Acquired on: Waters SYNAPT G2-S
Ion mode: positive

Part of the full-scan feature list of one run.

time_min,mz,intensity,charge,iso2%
2.10,95.974,2.7e2,-,-
2.10,142.961,2.5e2,-,-
2.10,103.955,1.7e2,-,-
2.13,219.057,1.2e2,-,-
2.14,182.958,1.8e2,-,-
2.14,115.966,1.7e2,-,-
2.14,177.955,1.6e2,-,-
2.14,113.940,1.4e2,-,-
2.15,137.963,4.2e2,-,-
2.15,120.010,1.9e2,-,-
2.15,242.885,1.5e2,-,-
2.15,183.931,1.2e2,-,-
2.17,268.906,3.4e2,-,-
2.17,143.958,2.3e2,-,-
2.17,168.953,1.0e2,-,-
2.17,201.864,9.4e1,-,-
2.17,274.877,6.1e1,-,-
2.18,262.857,2.4e2,-,-
2.18,219.935,1.7e2,-,-
2.18,114.983,1.6e2,-,-
2.18,186.898,1.1e2,-,-
2.20,179.989,2.6e2,-,-
2.20,191.935,2.2e2,-,-
2.20,138.960,1.6e2,-,-
2.20,177.126,1.3e2,-,-
2.20,363.787,1.1e2,-,-
2.21,102.012,3.7e2,-,-
2.21,223.905,2.0e2,-,-
2.21,109.969,1.3e2,-,-
2.23,247.888,2.3e2,-,-
2.23,184.923,1.7e2,-,-
2.23,93.974,1.1e2,-,-
2.23,159.965,1.0e2,-,-
2.23,191.915,9.0e1,-,-
2.23,202.894,9.0e1,-,-
2.26,95.973,2.9e2,-,-
2.26,145.930,1.8e2,-,-
2.26,213.889,1.8e2,-,-
2.26,290.853,1.3e2,-,-
2.27,194.114,3.4e2,-,-
2.27,115.963,1.5e2,-,-
2.27,260.886,1.3e2,-,-
2.27,116.977,1.3e2,-,-
2.27,279.863,9.9e1,-,-
2.29,210.934,1.5e2,-,-
2.29,71.929,1.3e2,-,-
2.29,275.881,1.1e2,-,-
2.29,173.869,1.1e2,-,-
2.32,213.886,3.3e2,-,-
2.32,307.856,1.5e2,-,-
2.32,138.991,9.4e1,-,-
2.34,269.914,1.4e2,-,-
2.34,92.966,1.2e2,-,-
2.35,246.862,4.1e2,-,-
2.35,111.968,4.1e2,-,-
2.35,234.933,1.2e2,-,-
2.35,141.985,1.2e2,-,-
2.35,291.860,1.0e2,-,-
2.37,165.981,1.5e2,-,-
2.37,130.007,1.1e2,-,-
2.37,105.033,9.9e1,-,-
2.37,219.928,8.6e1,-,-
2.37,245.893,6.7e1,-,-
2.38,201.887,1.9e2,-,-
2.38,151.921,1.7e2,-,-
2.38,120.010,1.5e2,-,-
2.38,56.942,1.2e2,-,-
2.38,201.864,8.1e1,-,-
2.40,131.930,2.6e2,-,-
2.40,141.982,2.2e2,-,-
2.40,141.934,1.6e2,-,-
2.40,145.034,1.3e2,-,-
2.40,159.966,8.3e1,-,-
2.40,280.869,1.9e2,-,-
2.40,156.043,1.8e2,-,-
2.40,197.893,7.0e1,-,-
2.40,149.906,5.3e1,-,-
2.42,193.905,2.1e2,-,-
2.42,169.904,1.9e2,-,-
2.42,152.903,1.9e2,-,-
2.42,215.905,1.6e2,-,-
2.42,141.101,8.0e1,-,-
2.43,161.013,2.0e2,-,-
2.43,109.969,1.2e2,-,-
2.43,259.851,1.2e2,-,-
2.43,226.871,1.1e2,-,-
2.45,194.117,3.4e2,-,-
2.45,155.972,2.4e2,-,-
2.45,214.917,2.0e2,-,-
2.45,114.960,1.9e2,-,-
2.45,88.982,1.6e2,-,-
2.45,170.097,1.4e2,-,-
2.45,200.143,1.3e2,-,-
2.45,230.866,1.2e2,-,-
2.45,186.919,1.1e2,-,-
2.46,246.859,5.7e2,-,-
2.46,98.969,1.8e2,-,-
2.46,207.983,1.3e2,-,-
2.46,183.962,8.9e1,-,-
2.46,136.076,7.8e1,-,-
2.48,134.941,2.4e2,-,-
2.48,178.908,1.9e2,-,-
2.49,136.930,5.5e2,-,-
2.49,167.916,3.4e2,-,-
2.49,106.990,9.1e1,-,-
2.49,191.930,6.4e1,-,-
2.53,347.812,2.2e2,-,-
2.53,209.979,1.7e2,-,-
2.53,192.939,1.5e2,-,-
2.53,115.977,1.1e2,-,-
2.53,96.971,1.1e2,-,-
2.54,194.928,1.0e2,-,-
2.56,301.072,2.6e2,-,-
2.56,182.960,2.0e2,-,-
2.56,229.858,1.2e2,-,-
2.56,154.989,9.6e1,-,-
2.57,218.926,2.5e2,-,-
2.57,151.920,2.1e2,-,-
2.57,114.947,1.4e2,-,-
2.57,219.896,1.2e2,-,-
2.57,90.903,9.0e1,-,-
2.57,192.935,8.2e1,-,-
2.58,173.077,3.0e2,-,-
2.58,219.933,2.4e2,-,-
2.58,208.940,2.0e2,-,-
2.58,116.974,1.8e2,-,-
2.58,162.939,1.1e2,-,-
2.58,92.965,1.0e2,-,-
2.60,191.935,2.2e2,-,-
2.60,218.866,2.0e2,-,-
2.61,99.968,3.5e2,-,-
2.61,258.882,3.4e2,-,-
2.61,98.971,2.0e2,-,-
2.61,179.990,1.4e2,-,-
2.61,135.992,1.4e2,-,-
2.61,408.787,9.7e1,-,-
2.63,156.889,1.5e2,-,-
2.63,217.856,1.5e2,-,-
2.63,109.969,1.5e2,-,-
2.63,158.972,1.8e2,-,-
2.63,161.095,1.2e2,-,-
2.63,194.951,1.1e2,-,-
2.63,302.817,1.0e2,-,-
2.65,140.960,2.2e2,-,-
2.65,296.900,1.5e2,-,-
2.65,114.984,1.1e2,-,-
2.65,136.921,9.1e1,-,-
2.66,199.176,1.3e2,-,-
2.66,191.143,1.3e2,-,-
2.68,138.970,2.3e2,-,-
2.68,191.140,1.3e2,-,-
2.68,207.982,1.2e2,-,-
2.69,182.960,3.2e2,-,-
2.69,181.984,2.2e2,-,-
2.72,183.111,2.7e2,-,-
2.72,143.957,1.6e2,-,-
2.72,101.964,1.5e2,-,-
2.72,192.939,1.5e2,-,-
2.72,113.938,1.1e2,-,-
2.72,189.930,8.7e1,-,-
2.74,138.951,1.6e2,-,-
2.74,173.868,1.4e2,-,-
2.74,184.885,1.4e2,-,-
2.74,194.113,1.3e2,-,-
2.75,158.961,5.4e2,-,-
2.75,218.925,3.1e2,-,-
2.75,258.883,2.7e2,-,-
2.75,193.904,2.1e2,-,-
2.75,209.978,1.5e2,-,-
2.75,131.082,1.3e2,-,-
2.77,145.929,2.4e2,-,-
2.77,150.914,1.6e2,-,-
2.77,213.884,1.6e2,-,-
2.77,130.006,1.4e2,-,-
2.77,185.922,1.4e2,-,-
2.77,177.956,9.2e1,-,-
2.77,140.066,8.9e1,-,-
2.78,236.936,3.1e2,-,-
2.78,214.915,2.1e2,-,-
2.79,301.072,3.1e2,-,-
2.79,223.906,3.1e2,-,-
2.79,124.955,1.8e2,-,-
2.79,247.893,1.4e2,-,-
2.79,273.892,1.3e2,-,-
2.79,323.831,1.1e2,-,-
2.79,270.886,1.0e2,-,-
2.79,189.927,8.6e1,-,-
2.80,142.959,3.2e2,-,-
2.80,186.955,2.4e2,-,-
2.80,139.962,2.3e2,-,-
2.80,133.926,1.8e2,-,-
2.81,98.985,2.2e2,-,-
2.81,120.011,1.5e2,-,-
2.82,241.883,5.0e2,-,-
2.82,191.915,2.4e2,-,-
2.82,168.953,2.3e2,-,-
2.82,197.127,2.0e2,-,-
2.82,155.972,1.9e2,-,-
2.82,70.941,1.2e2,-,-
2.84,115.964,1.9e2,-,-
2.84,149.022,1.8e2,-,-
2.84,118.920,9.7e1,-,-
2.84,187.126,9.1e1,-,-
2.84,226.896,6.8e1,-,-
2.84,199.180,6.6e1,-,-
2.84,275.878,6.5e1,-,-
2.85,150.913,1.4e2,-,-
2.85,162.935,1.2e2,-,-
2.87,213.887,3.1e2,-,-
2.87,171.147,2.6e2,-,-
2.87,217.858,2.1e2,-,-
2.87,177.955,1.2e2,-,-
2.87,263.862,9.2e1,-,-
2.88,191.932,2.4e2,-,-
2.88,184.882,2.0e2,-,-
2.88,202.892,1.8e2,-,-
2.88,429.235,1.4e2,-,-
2.88,217.102,1.4e2,-,-
2.88,262.855,1.3e2,-,-
2.88,274.871,1.3e2,-,-
2.88,90.976,8.9e1,-,-
2.88,156.888,7.9e1,-,-
2.90,173.077,3.8e2,-,-
2.90,143.959,1.5e2,-,-
2.90,80.945,1.1e2,-,-
2.93,413.261,2.7e2,-,-
2.93,194.114,2.7e2,-,-
2.93,152.055,2.3e2,-,-
2.93,141.984,1.6e2,-,-
2.93,276.893,1.2e2,-,-
2.93,254.890,1.1e2,-,-
2.93,109.968,8.6e1,-,-
2.93,158.922,4.7e1,-,-
2.95,183.925,1.1e2,-,-
2.96,176.982,2.5e2,-,-
2.96,184.923,1.9e2,-,-
2.96,169.905,1.0e2,-,-
2.96,55.934,9.2e1,-,-
2.98,141.981,2.3e2,-,-
2.98,262.859,1.2e2,-,-
2.98,234.930,8.2e1,-,-
2.99,173.076,3.0e2,-,-
3.01,100.956,4.7e2,-,-
3.01,199.180,1.6e2,-,-
3.01,162.937,1.4e2,-,-
3.02,139.962,2.1e2,-,-
3.02,191.139,1.6e2,-,-
3.02,218.865,1.6e2,-,-
3.02,143.957,1.5e2,-,-
3.02,173.869,1.5e2,-,-
3.04,156.962,5.8e2,-,-
3.04,124.955,2.0e2,-,-
3.04,98.970,1.9e2,-,-
3.04,243.879,9.0e1,-,-
3.05,121.971,3.2e2,-,-
3.05,269.916,1.0e2,-,-
3.05,93.974,6.6e1,-,-
3.06,138.963,2.5e2,-,-
3.06,181.106,1.4e2,-,-
3.07,177.126,1.3e2,-,-
3.08,161.010,2.9e2,-,-
3.08,145.929,2.1e2,-,-
3.08,109.967,1.8e2,-,-
3.08,103.955,8.2e1,-,-
3.10,131.929,3.3e2,-,-
3.10,115.966,2.5e2,-,-
3.10,78.985,1.7e2,-,-
3.10,191.933,1.6e2,-,-
3.10,229.859,1.4e2,-,-
3.10,145.034,1.3e2,-,-
3.10,173.927,1.3e2,-,-
3.11,117.934,3.6e2,-,-
3.11,202.894,1.8e2,-,-
3.11,260.886,1.5e2,-,-
3.11,131.080,1.4e2,-,-
3.11,118.920,1.1e2,-,-
3.11,182.964,9.8e1,-,-
3.14,166.958,2.6e2,-,-
3.14,142.963,9.9e1,-,-
3.14,179.062,9.3e1,-,-
3.14,170.093,8.8e1,-,-
3.14,247.888,7.3e1,-,-
3.16,140.960,2.7e2,-,-
3.16,179.988,2.4e2,-,-
3.16,177.957,1.3e2,-,-
3.16,155.973,1.2e2,-,-
3.16,279.861,1.0e2,-,-
3.16,281.099,9.4e1,-,-
3.16,125.965,8.7e1,-,-
3.17,116.975,3.1e2,-,-
3.17,176.984,1.7e2,-,-
3.17,70.941,1.7e2,-,-
3.17,242.883,1.1e2,-,-
3.17,97.959,9.8e1,-,-
3.17,115.977,6.7e1,-,-
3.19,201.886,2.3e2,-,-
3.19,207.983,2.0e2,-,-
3.19,189.934,1.8e2,-,-
3.19,206.936,1.2e2,-,-
3.19,183.962,8.2e1,-,-
3.19,188.935,7.2e1,-,-
3.20,187.922,2.0e2,-,-
3.20,138.949,1.9e2,-,-
3.20,152.903,1.6e2,-,-
3.20,209.979,1.6e2,-,-
3.20,193.908,1.4e2,-,-
3.20,140.983,1.0e2,-,-
3.22,100.932,3.0e2,-,-
3.22,175.918,2.0e2,-,-
3.22,120.010,1.5e2,-,-
3.22,141.935,1.5e2,-,-
3.22,217.102,1.1e2,-,-
3.22,138.989,7.6e1,-,-
3.23,111.967,3.0e2,-,-
3.23,161.095,1.5e2,-,-
3.23,214.918,1.0e2,-,-
3.23,191.915,9.4e1,-,-
3.25,158.959,2.6e2,-,-
3.25,268.905,2.4e2,-,-
3.25,139.963,2.0e2,-,-
3.25,200.145,1.8e2,-,-
3.25,80.945,1.3e2,-,-
3.25,152.055,1.2e2,-,-
3.25,159.968,1.1e2,-,-
3.25,130.005,6.7e1,-,-
3.26,165.911,2.2e2,-,-
3.26,114.963,2.1e2,-,-
3.26,178.907,1.4e2,-,-
3.26,191.141,1.3e2,-,-
3.28,143.958,1.5e2,-,-
3.28,219.053,1.3e2,-,-
3.28,96.972,5.6e1,-,-
3.28,352.831,5.5e1,-,-
3.29,116.972,2.0e2,-,-
3.29,413.261,1.7e2,-,-
3.29,183.930,9.5e1,-,-
3.29,213.892,7.9e1,-,-
3.30,114.971,2.5e2,-,-
3.30,140.959,2.3e2,-,-
3.30,136.922,2.0e2,-,-
3.30,181.983,1.5e2,-,-
3.30,347.811,8.5e1,-,-
3.31,130.007,1.4e2,-,-
3.32,158.960,2.6e2,-,-
3.32,428.037,2.6e2,-,-
3.32,145.929,2.5e2,-,-
3.32,301.075,2.2e2,-,-
3.32,177.127,2.0e2,-,-
3.32,189.932,1.0e2,-,-
3.32,267.900,8.3e1,-,-
3.37,214.915,2.3e2,-,-
3.37,168.955,2.0e2,-,-
3.37,176.981,1.8e2,-,-
3.37,154.987,9.2e1,-,-
3.37,125.964,7.5e1,-,-
3.38,217.857,2.5e2,-,-
3.38,187.125,2.2e2,-,-
3.38,234.933,8.8e1,-,-
3.40,195.912,4.8e2,-,-
3.40,268.908,3.7e2,-,-
3.40,182.960,3.5e2,-,-
3.40,156.041,2.3e2,-,-
3.40,120.010,1.2e2,-,-
3.41,241.881,5.2e2,-,-
3.41,179.989,1.7e2,-,-
3.41,274.879,1.6e2,-,-
3.41,210.933,1.4e2,-,-
3.41,185.925,1.1e2,-,-
3.42,184.885,2.6e2,-,-
3.42,156.888,1.5e2,-,-
3.42,301.070,1.4e2,-,-
3.43,319.952,2.0e2,-,-
3.43,219.934,1.6e2,-,-
3.43,185.921,1.4e2,-,-
3.43,132.003,1.2e2,-,-
3.45,138.970,4.1e2,-,-
3.45,176.984,2.4e2,-,-
3.45,240.886,1.1e2,-,-
3.45,270.883,1.0e2,-,-
3.45,92.966,7.6e1,-,-
3.46,193.904,2.8e2,-,-
3.46,108.961,2.5e2,-,-
3.46,246.863,2.4e2,-,-
3.46,236.937,2.3e2,-,-
3.46,207.983,2.0e2,-,-
3.46,177.127,1.8e2,-,-
3.46,168.952,1.5e2,-,-
3.46,347.819,1.2e2,-,-
3.47,137.963,2.5e2,-,-
3.47,138.963,2.3e2,-,-
3.47,98.972,2.2e2,-,-
3.47,112.968,1.3e2,-,-
3.47,275.885,1.3e2,-,-
3.49,145.033,2.6e2,-,-
3.49,218.866,2.3e2,-,-
3.49,232.471,2.2e2,-,-
3.49,280.870,1.5e2,-,-
3.49,139.963,1.4e2,-,-
3.49,229.858,1.2e2,-,-
3.49,179.104,9.7e1,-,-
